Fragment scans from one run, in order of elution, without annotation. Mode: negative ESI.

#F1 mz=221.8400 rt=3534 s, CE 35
# m/z (Th)	Intensity
97.088	13
99.058	17
100.898	21
113.066	33
134.004	25
175.078	14
178.034	119
184.996	47
186.882	47
190.871	24
203.779	999
205.059	52
206.192	29

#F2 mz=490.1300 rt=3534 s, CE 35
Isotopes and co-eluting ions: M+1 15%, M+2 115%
# m/z (Th)	Intensity
293.773	11
398.220	13
422.342	13
431.279	22
446.388	12
452.306	36
454.222	999
455.203	26
467.320	15
471.560	40
476.281	19

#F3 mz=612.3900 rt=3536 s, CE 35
# m/z (Th)	Intensity
261.305	25
313.047	26
370.288	21
388.910	14
395.145	19
441.739	17
460.387	15
489.285	19
496.533	17
508.512	999
538.929	27
548.505	33
552.147	31
557.028	49
565.854	23
567.644	23
568.323	41
570.597	31
574.163	19
576.098	36
596.816	35
602.704	56

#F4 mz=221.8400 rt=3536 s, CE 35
# m/z (Th)	Intensity
68.951	44
93.031	15
98.892	15
108.977	20
113.028	19
130.991	37
145.122	19
147.047	13
152.110	12
162.996	20
175.096	19
176.931	71
177.978	89
178.977	48
180.056	53
182.997	21
186.869	18
193.114	16
203.017	85
203.829	999
204.978	97
205.887	37

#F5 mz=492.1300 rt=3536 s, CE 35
# m/z (Th)	Intensity
263.200	24
277.162	18
339.174	23
403.433	30
404.238	84
407.018	21
418.363	29
419.857	32
429.293	31
434.268	61
445.470	101
446.317	130
447.202	23
448.336	399
449.683	26
454.262	349
455.096	106
456.304	999
457.392	87
473.426	41
474.365	68
478.170	21

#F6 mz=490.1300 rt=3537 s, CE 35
# m/z (Th)	Intensity
279.295	10
390.112	35
401.119	10
417.051	11
428.910	19
443.358	60
452.360	48
453.082	29
454.209	999
455.224	22
460.306	13
472.259	20
475.011	14

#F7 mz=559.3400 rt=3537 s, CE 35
# m/z (Th)	Intensity
269.262	14
356.858	17
407.107	16
433.226	37
434.023	15
435.268	44
451.091	13
485.082	16
505.572	50
506.172	14
508.414	999
509.322	891
509.943	24
512.984	85
514.151	20
516.326	21
522.852	77
523.693	14
527.311	27
532.292	30
540.615	20
541.617	81

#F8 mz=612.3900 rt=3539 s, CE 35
# m/z (Th)	Intensity
326.256	51
428.389	53
434.272	66
463.664	59
481.136	46
508.316	999
508.942	39
515.921	36
523.826	40
528.341	149
534.248	56
540.778	65
543.768	63
544.537	72
552.410	52
557.920	66
565.938	114
567.237	60
575.919	49
594.131	112
595.556	39
598.459	187

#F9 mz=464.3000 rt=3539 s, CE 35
# m/z (Th)	Intensity
155.091	79
267.184	67
273.139	75
302.122	54
327.339	45
362.191	65
372.439	62
376.240	191
384.317	86
388.712	42
393.359	65
402.213	81
403.358	50
404.260	59
417.922	66
420.333	999
425.908	45
428.147	230
429.104	129
432.143	150
446.174	266
449.500	89

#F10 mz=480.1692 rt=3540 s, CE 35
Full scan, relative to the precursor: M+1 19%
# m/z (Th)	Intensity
229.110	26
286.091	999
287.147	889
302.953	36
317.174	41
349.310	39
375.359	36
385.198	54
391.155	87
392.442	38
408.942	71
409.825	77
419.931	39
423.329	30
433.081	39
435.016	107
437.237	233
443.055	29
445.240	95
446.104	100
451.192	25
463.162	423

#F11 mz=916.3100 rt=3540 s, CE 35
# m/z (Th)	Intensity
594.534	165
665.608	672
672.431	255
689.577	748
722.327	202
731.974	313
753.315	386
803.525	217
834.858	999
847.917	494
854.677	163
866.001	90
869.924	154
880.715	129
886.922	154
897.733	802
901.814	408

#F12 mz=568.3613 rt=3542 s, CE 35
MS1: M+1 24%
# m/z (Th)	Intensity
508.394	999

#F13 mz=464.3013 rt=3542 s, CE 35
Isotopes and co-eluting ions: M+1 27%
# m/z (Th)	Intensity
187.141	27
238.277	62
328.894	29
337.951	67
376.258	104
384.342	57
389.253	80
390.332	23
391.421	32
394.323	22
396.024	27
402.387	174
417.981	141
419.015	37
420.338	999
426.195	63
428.075	308
432.230	41
434.487	22
444.308	30
446.310	255
447.302	60

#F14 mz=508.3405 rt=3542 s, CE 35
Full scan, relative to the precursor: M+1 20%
# m/z (Th)	Intensity
224.112	19
242.064	22
283.345	999
311.112	17
432.253	37
448.385	15
464.182	98
470.279	10
472.253	36
490.159	17
491.018	16

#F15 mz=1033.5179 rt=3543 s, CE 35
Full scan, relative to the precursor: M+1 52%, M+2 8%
# m/z (Th)	Intensity
560.068	148
716.509	708
762.753	105
850.427	999
942.139	387
987.896	656
989.625	625
1003.267	210
1018.794	365
1030.619	168

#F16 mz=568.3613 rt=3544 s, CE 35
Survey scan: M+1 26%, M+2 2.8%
# m/z (Th)	Intensity
508.395	999

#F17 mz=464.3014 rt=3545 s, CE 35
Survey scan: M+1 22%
# m/z (Th)	Intensity
267.312	58
279.244	46
299.097	36
315.155	34
376.114	106
384.268	113
389.298	170
391.265	107
392.096	70
394.231	50
400.235	35
416.038	47
418.320	96
420.360	999
421.063	59
426.126	58
428.126	411
429.311	109
435.056	54
446.200	311
447.227	69
449.104	51

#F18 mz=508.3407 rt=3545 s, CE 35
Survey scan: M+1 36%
# m/z (Th)	Intensity
153.027	11
224.050	18
242.273	25
281.331	10
283.342	999
312.288	11
420.359	14
432.409	16
464.347	61
470.268	27
472.145	43
480.286	10
490.199	15

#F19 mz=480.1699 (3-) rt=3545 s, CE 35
# m/z (Th)	Intensity
150.044	30
177.939	12
255.186	12
271.183	24
283.469	46
286.220	999
348.306	14
353.992	12
356.373	11
370.309	11
374.299	30
384.060	10
391.347	59
392.426	24
409.320	21
418.189	54
434.347	22
436.037	78
437.669	13
444.057	104
462.282	70
677.755	14

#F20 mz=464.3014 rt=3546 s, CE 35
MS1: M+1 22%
# m/z (Th)	Intensity
196.181	114
222.930	70
285.892	103
328.936	129
353.267	132
363.197	94
377.053	65
377.952	211
389.253	69
390.796	87
394.232	112
397.123	88
401.421	83
407.117	825
419.413	431
421.303	999
428.342	105
429.319	230
430.123	246
436.499	120
447.250	667
448.156	125

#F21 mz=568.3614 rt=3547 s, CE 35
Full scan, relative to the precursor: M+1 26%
# m/z (Th)	Intensity
508.386	999

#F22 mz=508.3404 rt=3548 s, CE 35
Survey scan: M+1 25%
# m/z (Th)	Intensity
224.151	33
242.206	14
283.277	999
421.155	30
432.087	25
448.332	18
464.269	40
470.216	23
472.049	31
490.368	41
494.226	21

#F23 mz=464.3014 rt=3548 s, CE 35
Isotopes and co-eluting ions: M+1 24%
# m/z (Th)	Intensity
176.004	85
267.964	72
329.097	72
330.153	85
350.925	187
355.342	74
369.775	90
379.999	112
389.082	114
390.726	98
405.412	166
406.774	68
408.926	122
419.207	296
421.312	999
427.244	562
429.337	492
430.204	420
446.928	288
447.664	104
450.217	178
451.283	208

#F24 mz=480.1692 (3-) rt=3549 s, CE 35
# m/z (Th)	Intensity
255.376	35
257.222	24
286.216	999
299.115	42
307.120	51
320.907	27
354.208	43
374.130	27
384.067	36
391.333	206
407.112	27
418.303	116
420.467	29
426.424	31
436.369	257
443.754	24
444.430	98
445.247	38
461.290	24
462.434	201
465.386	80
879.577	37

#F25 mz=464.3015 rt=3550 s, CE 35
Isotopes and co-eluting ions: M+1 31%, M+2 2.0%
# m/z (Th)	Intensity
231.037	89
241.293	109
349.267	95
364.321	172
384.389	179
385.475	104
390.176	84
394.995	92
397.356	112
406.956	91
418.784	135
419.388	204
421.140	945
422.251	147
428.123	302
429.233	999
430.203	104
433.409	116
437.120	72
447.191	789
448.377	73
450.082	256

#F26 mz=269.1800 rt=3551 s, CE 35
# m/z (Th)	Intensity
86.925	362
115.007	36
121.039	29
138.971	22
159.979	19
167.018	61
169.004	41
181.916	27
183.819	29
189.097	61
207.208	999
209.218	79
223.119	50
225.116	178
225.947	14
227.090	35
233.064	59
241.060	284
242.076	15
251.200	445
253.316	21
254.124	120

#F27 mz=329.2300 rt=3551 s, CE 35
# m/z (Th)	Intensity
171.101	106
199.148	36
201.150	765
241.288	280
249.164	24
257.176	25
267.167	26
269.112	56
271.276	27
272.949	46
275.314	33
282.973	73
285.180	310
286.206	27
293.258	275
295.214	28
297.254	57
299.098	32
311.198	999
313.226	75
314.197	844
315.057	198

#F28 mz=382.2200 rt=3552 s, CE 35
# m/z (Th)	Intensity
141.979	23
195.017	32
195.947	21
245.260	78
252.818	35
271.219	58
284.975	54
289.287	119
290.173	24
298.042	30
307.246	999
320.365	166
324.326	34
337.219	28
338.278	109
339.660	44
345.099	36
346.249	202
363.685	66
364.416	565
365.396	53
368.135	40

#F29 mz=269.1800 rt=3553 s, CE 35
# m/z (Th)	Intensity
86.956	749
174.202	114
184.802	114
189.227	497
205.014	251
223.138	81
224.812	87
233.043	88
251.278	999
251.967	490
254.023	337

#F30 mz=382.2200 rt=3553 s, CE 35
# m/z (Th)	Intensity
209.973	18
239.943	31
245.257	173
263.315	63
267.168	51
271.187	49
287.242	18
289.339	119
302.241	25
303.310	20
307.289	999
311.117	19
320.386	34
325.338	50
335.170	36
338.360	173
339.299	14
346.024	258
364.327	698
365.312	31
366.964	38
368.294	53

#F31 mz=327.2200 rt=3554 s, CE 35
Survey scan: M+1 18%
# m/z (Th)	Intensity
165.170	95
171.137	268
183.092	220
195.211	84
201.010	91
209.221	74
211.222	634
221.121	149
223.234	77
229.208	446
233.189	71
239.287	81
251.262	66
265.210	174
269.328	170
281.055	67
283.135	265
291.203	467
299.051	169
307.335	106
309.306	999
313.145	122

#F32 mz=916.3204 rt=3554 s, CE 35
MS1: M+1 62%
# m/z (Th)	Intensity
293.281	986
503.241	306
584.907	434
728.305	242
739.658	563
786.493	935
794.601	826
799.268	495
813.700	438
841.870	229
872.254	263
879.352	204
884.442	493
887.905	999
899.528	344

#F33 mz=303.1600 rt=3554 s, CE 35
# m/z (Th)	Intensity
241.166	13
243.109	14
258.928	27
267.196	187
269.274	22
285.179	999
287.214	25
288.166	23

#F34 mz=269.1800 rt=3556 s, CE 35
# m/z (Th)	Intensity
86.873	593
137.061	99
139.105	16
180.015	18
181.101	58
183.838	40
189.190	170
197.046	17
207.186	999
212.889	40
223.192	43
225.281	120
226.077	18
227.119	67
230.902	19
232.997	46
240.934	69
242.124	39
251.211	482
251.910	25
253.066	36
254.135	129

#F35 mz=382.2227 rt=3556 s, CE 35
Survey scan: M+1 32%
# m/z (Th)	Intensity
195.175	12
245.261	113
263.286	54
289.158	109
302.342	12
307.245	999
308.299	19
320.241	63
324.283	11
338.247	160
346.029	61
364.331	473
365.394	23
367.718	28

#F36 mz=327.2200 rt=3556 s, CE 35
# m/z (Th)	Intensity
171.128	570
181.050	174
183.052	143
195.199	65
197.139	151
209.266	79
211.144	820
221.244	192
223.168	77
229.256	581
237.214	71
239.266	240
247.272	82
267.317	79
281.109	88
289.333	60
291.132	941
292.011	121
299.158	96
309.374	999
312.146	130
313.027	73

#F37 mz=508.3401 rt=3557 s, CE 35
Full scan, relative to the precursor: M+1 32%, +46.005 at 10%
# m/z (Th)	Intensity
224.984	25
242.127	27
281.266	202
283.270	999
284.350	513
300.264	15
397.221	20
421.110	17
433.352	31
435.229	20
436.233	16
451.300	18
464.444	25
465.225	45
467.308	20
471.062	48
472.931	51
479.686	42
480.389	37
485.704	32
491.053	61
492.028	38

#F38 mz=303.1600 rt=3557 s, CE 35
# m/z (Th)	Intensity
241.111	17
257.067	11
259.166	30
267.100	230
268.206	11
269.163	18
285.225	999
287.312	26
288.082	11

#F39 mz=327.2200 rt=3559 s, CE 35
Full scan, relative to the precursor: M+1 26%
# m/z (Th)	Intensity
171.101	510
185.040	59
193.170	97
197.231	96
209.249	64
211.137	542
221.003	94
229.170	810
233.268	62
239.185	133
247.288	57
251.150	60
255.129	78
265.160	56
269.271	120
273.095	129
283.072	94
291.286	556
299.290	255
309.324	999
312.237	165
313.089	112

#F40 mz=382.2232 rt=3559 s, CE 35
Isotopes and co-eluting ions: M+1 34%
# m/z (Th)	Intensity
184.900	25
246.098	120
255.095	83
264.276	39
295.163	32
303.258	27
307.233	748
308.344	775
314.985	29
323.246	60
325.296	89
326.283	59
333.405	28
337.096	28
338.394	149
339.212	344
345.849	50
346.995	134
348.268	115
364.258	445
365.356	999
368.139	187

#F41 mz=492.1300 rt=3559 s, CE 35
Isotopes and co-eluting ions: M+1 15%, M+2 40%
# m/z (Th)	Intensity
147.149	16
313.128	34
386.201	23
399.312	21
402.118	40
403.336	21
404.206	79
406.882	16
434.266	30
438.686	16
445.234	109
446.548	26
448.247	745
454.144	536
455.716	505
456.409	999
457.209	45
461.079	34
464.092	23
473.160	75
474.200	131
477.347	19

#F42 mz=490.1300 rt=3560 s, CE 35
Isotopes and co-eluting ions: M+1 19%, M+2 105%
# m/z (Th)	Intensity
241.170	10
311.024	20
313.077	15
327.302	14
335.355	10
345.087	10
399.730	11
418.362	21
428.228	14
432.189	12
443.277	39
444.396	31
446.324	45
452.196	11
454.175	999
455.181	52
460.232	32
471.774	237
472.425	436
475.046	14
476.418	11

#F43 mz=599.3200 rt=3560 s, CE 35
# m/z (Th)	Intensity
240.967	349
283.294	923
315.123	589
419.455	312
499.461	399
500.996	395
504.031	211
508.442	616
510.370	263
511.270	220
525.158	269
531.235	169
539.473	258
553.960	340
555.103	999
555.858	319
561.044	166
563.255	452
567.471	658
575.922	240
581.538	638
582.171	325

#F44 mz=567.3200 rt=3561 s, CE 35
# m/z (Th)	Intensity
344.141	90
391.439	628
399.369	102
411.329	52
437.374	34
478.928	71
486.866	34
505.432	999
506.485	69
507.210	115
509.106	59
518.125	98
521.160	41
523.410	153
529.090	42
530.803	118
531.407	45
539.116	40
544.877	36
548.904	105
549.513	386
552.150	61

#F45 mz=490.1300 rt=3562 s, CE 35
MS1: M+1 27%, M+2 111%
# m/z (Th)	Intensity
254.981	10
293.170	17
297.255	22
323.250	12
327.160	26
338.309	15
398.159	12
401.863	28
443.497	19
444.308	31
445.074	15
446.285	23
452.407	10
454.189	999
455.162	56
460.144	66
472.315	670
474.370	22

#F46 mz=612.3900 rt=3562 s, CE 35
# m/z (Th)	Intensity
241.208	43
389.056	23
419.293	33
459.470	24
508.499	999
519.780	26
523.877	33
525.206	34
526.362	36
531.035	48
534.429	51
538.473	24
540.188	25
552.285	42
554.474	30
567.065	104
568.312	49
573.932	26
576.179	164
593.568	28
594.531	31
595.215	26

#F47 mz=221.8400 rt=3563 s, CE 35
# m/z (Th)	Intensity
108.859	349
131.002	155
134.972	108
140.924	205
144.025	70
149.149	195
150.138	100
153.062	289
159.005	129
176.054	615
178.143	455
179.114	391
184.972	192
185.958	392
188.976	151
192.951	673
204.861	999
207.241	611
217.092	430

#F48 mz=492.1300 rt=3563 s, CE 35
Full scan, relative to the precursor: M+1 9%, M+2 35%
# m/z (Th)	Intensity
188.045	24
241.140	40
269.072	31
287.263	39
313.162	58
320.171	24
326.261	29
331.169	54
357.143	26
362.022	56
368.371	48
403.457	27
404.335	115
414.342	24
445.361	60
448.339	747
454.246	521
455.230	198
456.281	999
464.219	27
473.238	96
474.250	153

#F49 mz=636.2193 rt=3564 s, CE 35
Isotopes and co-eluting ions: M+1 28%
# m/z (Th)	Intensity
285.013	52
374.388	44
418.403	98
430.151	41
460.360	31
462.326	728
474.212	47
501.170	32
518.290	328
520.364	46
530.191	91
536.492	44
547.994	27
556.375	111
574.329	999
576.189	175
589.915	125
592.292	121
600.288	709
617.688	140
618.332	273
619.263	58

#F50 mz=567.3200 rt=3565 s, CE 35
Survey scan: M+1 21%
# m/z (Th)	Intensity
174.961	62
190.016	51
350.314	65
391.398	410
401.138	33
435.026	39
454.399	69
471.137	34
505.450	999
506.385	379
507.467	406
508.360	32
520.309	78
521.017	189
521.731	108
523.410	42
531.110	117
549.294	745
550.243	102
552.242	35
553.052	43
565.425	164

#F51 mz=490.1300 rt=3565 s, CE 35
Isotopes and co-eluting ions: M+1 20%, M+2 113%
# m/z (Th)	Intensity
225.265	17
307.212	20
327.316	44
400.465	11
428.125	12
443.295	37
444.434	14
446.133	18
452.093	28
454.286	999
455.191	51
456.855	17
460.233	39
472.272	856
476.028	14

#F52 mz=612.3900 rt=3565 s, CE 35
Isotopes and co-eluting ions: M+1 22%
# m/z (Th)	Intensity
345.318	30
440.125	33
448.367	32
462.287	37
474.761	28
477.139	106
485.757	37
508.499	999
510.670	20
524.100	18
548.048	35
551.241	48
552.256	60
565.424	23
566.333	45
567.579	41
568.357	55
569.518	28
576.127	109
589.273	62
594.157	78
595.405	52

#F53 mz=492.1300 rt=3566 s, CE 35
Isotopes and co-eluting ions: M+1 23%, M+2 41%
# m/z (Th)	Intensity
252.971	17
287.110	38
313.115	17
331.361	15
345.232	27
357.215	20
361.699	17
404.461	44
425.845	16
431.254	29
445.351	68
446.216	20
448.240	609
449.204	16
454.245	247
455.264	186
456.292	999
457.168	57
464.368	124
473.330	40
474.324	92
476.185	47

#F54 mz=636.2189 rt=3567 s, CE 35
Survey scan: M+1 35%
# m/z (Th)	Intensity
418.215	18
430.434	30
460.348	29
462.311	661
474.716	26
490.348	40
512.348	25
518.338	298
530.342	24
546.328	50
556.245	23
560.307	36
563.588	19
574.332	999
576.339	161
581.949	21
592.351	110
595.917	19
600.197	507
618.284	312
618.984	17
626.679	18

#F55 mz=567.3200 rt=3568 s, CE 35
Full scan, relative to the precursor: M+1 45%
# m/z (Th)	Intensity
224.875	21
239.095	21
283.348	26
286.342	29
305.124	53
391.348	432
433.368	25
467.116	22
471.235	24
479.485	29
493.253	43
505.524	999
507.355	60
508.191	42
509.260	39
521.217	64
523.571	35
530.939	137
534.230	46
548.672	59
549.393	389
550.262	60

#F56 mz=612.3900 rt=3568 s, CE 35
# m/z (Th)	Intensity
201.972	13
371.277	22
376.239	24
380.230	30
388.233	21
459.369	33
462.475	40
470.406	25
476.453	20
508.318	999
516.431	18
548.282	22
566.303	67
568.304	73
574.121	20
576.297	27
582.102	18
593.386	111
594.006	39
594.951	42
595.556	38
603.157	16

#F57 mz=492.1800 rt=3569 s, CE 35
# m/z (Th)	Intensity
162.141	17
240.837	44
267.162	60
313.164	60
330.255	14
331.222	57
345.055	20
356.791	58
357.402	24
414.031	17
430.183	18
445.526	103
446.516	70
448.205	876
454.197	432
456.223	999
457.230	50
464.344	24
470.435	24
473.571	68
474.284	50
483.011	29

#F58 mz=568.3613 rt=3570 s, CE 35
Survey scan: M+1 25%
# m/z (Th)	Intensity
508.368	999

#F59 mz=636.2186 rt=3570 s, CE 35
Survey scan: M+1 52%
# m/z (Th)	Intensity
374.335	89
394.171	33
418.482	27
430.158	30
460.302	28
462.288	529
468.367	49
474.169	56
488.006	37
518.342	312
530.427	51
536.376	33
546.467	157
548.477	44
556.062	31
562.405	30
574.292	999
576.149	171
592.290	151
595.520	29
600.239	648
618.135	333

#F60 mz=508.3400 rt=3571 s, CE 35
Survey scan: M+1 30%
# m/z (Th)	Intensity
224.022	245
241.930	315
280.303	102
311.333	543
357.063	112
372.172	102
420.517	98
426.267	81
432.387	228
438.362	118
440.221	93
462.024	128
463.971	81
465.212	236
470.232	283
471.067	174
472.178	999
478.437	79
488.048	78
490.056	266
491.023	128
493.407	181

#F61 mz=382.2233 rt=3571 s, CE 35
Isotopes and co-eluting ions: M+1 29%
# m/z (Th)	Intensity
247.289	223
291.141	110
295.337	14
304.304	50
309.281	999
310.215	27
322.338	200
323.287	13
327.255	126
339.795	65
340.411	139
348.214	89
349.036	16
365.246	21
366.315	480
367.274	50
369.142	45
370.130	56

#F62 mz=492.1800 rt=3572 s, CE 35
# m/z (Th)	Intensity
162.849	115
180.110	42
224.057	69
243.107	47
270.852	43
295.347	90
331.186	95
356.347	55
357.301	66
402.278	158
404.327	41
418.399	99
423.949	84
430.472	195
445.525	192
447.530	84
448.254	903
454.269	665
455.136	106
456.347	999
457.101	55
473.710	72

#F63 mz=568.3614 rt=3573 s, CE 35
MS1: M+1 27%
# m/z (Th)	Intensity
508.366	999

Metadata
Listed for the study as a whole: food metagenome, blank sample
MS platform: LTQ-FT (Thermo Fisher Scientific)
Run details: organism: food metagenome; food: Pork sausage Vienna
Data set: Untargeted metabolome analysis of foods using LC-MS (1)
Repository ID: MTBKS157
